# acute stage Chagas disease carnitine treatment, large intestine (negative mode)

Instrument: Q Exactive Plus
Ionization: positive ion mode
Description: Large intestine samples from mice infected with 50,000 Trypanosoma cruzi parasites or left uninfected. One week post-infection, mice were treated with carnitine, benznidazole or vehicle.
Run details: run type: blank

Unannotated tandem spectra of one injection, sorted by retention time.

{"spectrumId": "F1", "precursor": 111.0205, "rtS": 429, "productMz": [55.0548,56.9655,60.0450,68.0500,70.0656,78.9993,79.0184,83.0609,88.0045,94.0291,97.0098,111.0203], "int": [3,5,3,4,3,14,3,5,100,3,28,3]}

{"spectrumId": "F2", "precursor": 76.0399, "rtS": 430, "productMz": [58.0293,58.0658,76.0398], "int": [34,54,100]}

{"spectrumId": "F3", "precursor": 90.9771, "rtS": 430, "productMz": [56.9653,65.0392,71.0689,73.0846,88.9209], "int": [9,14,8,100,7]}

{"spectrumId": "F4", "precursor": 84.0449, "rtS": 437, "productMz": [56.0501,84.0448], "int": [31,100]}

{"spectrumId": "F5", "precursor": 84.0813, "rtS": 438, "productMz": [56.0502,84.0811], "int": [47,100]}

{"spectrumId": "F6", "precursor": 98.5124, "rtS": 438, "productMz": [55.0549,56.0501,56.9655,70.0657,82.0290], "int": [6,6,100,26,4]}

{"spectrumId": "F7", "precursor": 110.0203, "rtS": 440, "productMz": [72.9376,77.9992,87.0044,90.9482,96.0097,110.0202], "int": [4,47,100,3,5,3]}

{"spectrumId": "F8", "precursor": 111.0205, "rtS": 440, "productMz": [55.0548,56.9654,60.0449,70.0657,78.9993,79.0184,83.0608,87.0043,88.0046,94.0290,97.0097], "int": [4,5,3,4,13,3,6,6,100,3,24]}

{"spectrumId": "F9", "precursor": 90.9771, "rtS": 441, "productMz": [56.9653,65.0390,73.0845,77.9076], "int": [40,17,100,8]}

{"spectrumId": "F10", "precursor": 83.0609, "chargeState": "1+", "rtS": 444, "productMz": [52.3719,53.7729,55.0549,83.0607], "int": [3,3,15,100]}

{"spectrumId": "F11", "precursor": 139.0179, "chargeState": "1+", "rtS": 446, "productMz": [56.9654,83.0493,93.0697,97.9917,121.0397], "int": [100,5,3,4,6]}

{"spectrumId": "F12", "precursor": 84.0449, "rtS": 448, "productMz": [53.0028,55.0548,56.0501,84.0448], "int": [2,1,31,100]}

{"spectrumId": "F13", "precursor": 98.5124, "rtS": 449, "productMz": [55.0548,56.0501,56.9654,70.0657,71.0495,81.0451], "int": [5,6,100,21,5,3]}

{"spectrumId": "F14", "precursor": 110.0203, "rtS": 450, "productMz": [72.9376,77.9992,82.0655,87.0044,96.0094], "int": [4,55,3,100,5]}

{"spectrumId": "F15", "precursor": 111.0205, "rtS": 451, "productMz": [56.9653,68.0502,70.0655,78.9994,79.0182,83.0607,87.0042,88.0045,94.0290,97.0098], "int": [8,6,4,13,4,6,6,100,3,25]}

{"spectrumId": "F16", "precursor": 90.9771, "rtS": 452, "productMz": [56.9654,73.0387,73.0845,79.0777], "int": [12,9,100,8]}

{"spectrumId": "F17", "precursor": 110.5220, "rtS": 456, "productMz": [68.0500,70.0656,72.9375,77.9992,78.9993,79.0184,82.0657,83.0608,87.0044,88.0046,90.9479,96.0096,97.0098,99.0139], "int": [3,3,5,50,9,3,3,4,100,80,4,4,19,5]}

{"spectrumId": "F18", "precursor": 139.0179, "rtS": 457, "productMz": [55.0548,56.9655,83.0497,97.0653,97.9911,111.0557,121.0396], "int": [3,100,3,4,6,4,9]}

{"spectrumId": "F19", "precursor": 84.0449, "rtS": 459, "productMz": [53.0029,56.0502,84.0448], "int": [2,34,100]}

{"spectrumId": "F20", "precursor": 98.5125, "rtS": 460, "productMz": [56.0500,56.9655,57.0454,70.0656,71.0498], "int": [8,100,5,26,5]}

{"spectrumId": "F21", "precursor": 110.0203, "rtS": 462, "productMz": [72.9376,77.9992,87.0044,90.9480,96.0095,110.0202], "int": [4,53,100,3,4,3]}

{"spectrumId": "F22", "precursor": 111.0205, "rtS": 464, "productMz": [56.9654,68.0500,70.0656,78.9993,83.0607,87.0044,88.0045,94.0289,97.0097,111.0203], "int": [7,4,4,17,6,6,100,4,25,5]}

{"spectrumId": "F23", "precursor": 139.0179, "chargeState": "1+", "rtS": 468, "productMz": [56.9654,83.0495,93.0700,97.0649,97.9917,121.0395], "int": [100,6,4,4,3,11]}

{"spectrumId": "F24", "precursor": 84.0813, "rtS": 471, "productMz": [56.0502,84.0812], "int": [52,100]}

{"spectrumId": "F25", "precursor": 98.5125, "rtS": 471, "productMz": [55.0548,56.0501,56.9655,57.0454,70.0657,82.0292], "int": [6,7,100,7,31,3]}

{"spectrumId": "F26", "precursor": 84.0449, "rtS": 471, "productMz": [53.0029,55.0549,56.0502,67.0548,84.0448], "int": [1,1,30,1,100]}

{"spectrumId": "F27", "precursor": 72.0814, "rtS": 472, "productMz": [53.0392,55.0186,55.0549,56.0502,57.0580,70.0656,72.0813], "int": [1,2,19,1,6,1,100]}

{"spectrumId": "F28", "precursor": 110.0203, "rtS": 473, "productMz": [72.9375,77.9992,87.0044,90.9480,96.0096], "int": [4,55,100,4,4]}

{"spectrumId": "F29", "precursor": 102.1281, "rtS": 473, "productMz": [56.9655,60.0451,60.0813,61.0078,70.0131,74.0605,79.0183,85.0288,88.0235,102.1281], "int": [100,6,4,5,34,4,45,13,6,14]}

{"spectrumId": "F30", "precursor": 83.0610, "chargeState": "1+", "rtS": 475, "productMz": [55.0548,69.9555,69.9596,83.0608], "int": [7,9,18,100]}
